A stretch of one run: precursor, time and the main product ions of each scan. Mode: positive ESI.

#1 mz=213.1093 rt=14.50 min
#mz	Intensity
121.0637	149
130.0854	291
131.0665	149
170.1913	291
213.1058	1000

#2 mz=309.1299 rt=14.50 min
#mz	Intensity
80.9352	67
93.0719	84
140.9000	80
140.9557	84
172.9809	71
184.8924	92
191.9030	67
195.0743	97
207.2006	139
249.2713	105
263.1130	118
268.0684	130
296.1250	50
307.1826	189
307.2733	55
309.1283	1000

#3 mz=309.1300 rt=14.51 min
#mz	Intensity
80.9377	99
80.9474	83
81.0463	55
82.9436	126
102.0552	95
140.9000	71
174.9408	107
179.9654	67
182.8909	103
187.1432	79
191.9005	103
192.9041	87
208.9377	83
239.1092	99
262.0988	95
263.1593	71
267.1290	83
287.0005	99
307.1605	182
307.1890	63
307.2191	67
309.1313	1000

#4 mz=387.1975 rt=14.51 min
#mz	Intensity
90.9769	37
95.0838	54
158.9616	41
221.9556	48
322.9577	35
323.1927	65
333.1583	73
341.1629	24
341.1910	93
342.2008	26
343.2055	39
383.8049	35
385.1359	69
385.1799	73
385.2545	406
385.2903	136
387.2004	1000

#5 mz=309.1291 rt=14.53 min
#mz	Intensity
80.9459	46
123.0356	55
140.9047	55
151.1484	62
177.0875	46
187.0786	46
190.8987	50
230.0130	37
240.9011	57
242.8369	41
242.9251	57
249.1108	80
260.8138	30
266.2850	53
268.2708	53
268.2997	57
307.1622	39
307.2467	32
309.1299	1000

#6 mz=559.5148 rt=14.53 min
#mz	Intensity
87.0428	18
117.0912	16
167.0688	18
169.0034	24
184.8978	18
216.9194	23
218.9167	15
239.2349	12
279.1380	22
282.2763	12
294.2838	21
301.2224	18
303.2328	14
343.9846	14
352.8998	28
420.9011	18
446.8159	21
448.9970	15
502.4981	16
513.2601	16
515.3183	28
520.2604	14
520.9595	15
524.8329	16
530.3427	13
548.8132	14
549.8707	16
556.4033	23
557.2921	33
557.3753	41
557.5732	17
557.8697	22
559.5159	1000

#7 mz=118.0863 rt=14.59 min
#mz	Intensity
117.9555	81
117.9787	140
118.0870	1000
118.1213	81

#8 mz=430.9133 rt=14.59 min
#mz	Intensity
90.9769	627
158.9637	213
165.0913	49
170.1551	72
175.9484	60
176.0847	74
177.0878	69
191.0083	46
205.1266	58
208.8583	60
214.1158	44
226.9502	1000
228.9348	42
233.1249	53
259.0132	44
266.0092	46
269.0097	51
283.1487	42
289.2184	42
294.6853	56
294.9361	39
362.8744	74
362.9293	211
380.8304	37
414.3701	30
428.2215	88
428.3080	130
428.3773	79
429.2795	356
429.3750	58

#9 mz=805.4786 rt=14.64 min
#mz	Intensity
127.1666	52
146.9830	191
184.0747	153
185.0774	58
203.0564	95
226.9477	137
265.0065	112
283.0205	1000
284.0243	128
339.2791	55
362.9276	83
490.1537	51
493.2799	61
523.4719	124
524.4777	204
545.4575	57
546.4842	286
547.4880	79
575.5063	61
601.5170	60
644.2029	55
644.4649	305
645.4786	159
722.5657	57
723.5493	54
745.4466	58
747.4959	71
773.5618	64
802.5273	128
802.8841	86
803.2219	79
803.4645	77
803.5462	99
803.6078	57
803.8807	69
805.4838	544

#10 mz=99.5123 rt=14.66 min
#mz	Intensity
74.9383	51
79.0031	80
88.0053	176
88.0508	51
92.9508	33
97.0107	1000
98.0059	69

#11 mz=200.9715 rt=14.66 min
#mz	Intensity
114.9471	79
128.9510	71
132.9827	50
133.9440	50
133.9724	103
137.9652	87
141.9390	71
143.9698	61
151.9894	50
155.9762	137
156.9376	55
156.9803	140
159.9467	82
161.0408	50
161.9728	42
169.9352	61
174.9937	71
177.9549	333
177.9776	32
184.9800	71
194.9925	47
200.9737	1000

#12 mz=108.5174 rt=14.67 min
#mz	Intensity
74.9365	78
81.9370	69
85.0070	95
87.0029	149
88.9986	78
95.9995	80
97.0101	293
97.9446	152
98.0144	1000
105.0135	178
106.0124	149

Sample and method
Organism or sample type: Mus musculus
Acquired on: Bruker impact HD (Q-TOF)
Preparation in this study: Untargeted LC-MS/MS on a Bruker impact HD Q-TOF of extracts from maternal and fetal tissues, serum, urine, feces and cecal content.
Material: feces
Time: embryonic day 17.5
Dataset: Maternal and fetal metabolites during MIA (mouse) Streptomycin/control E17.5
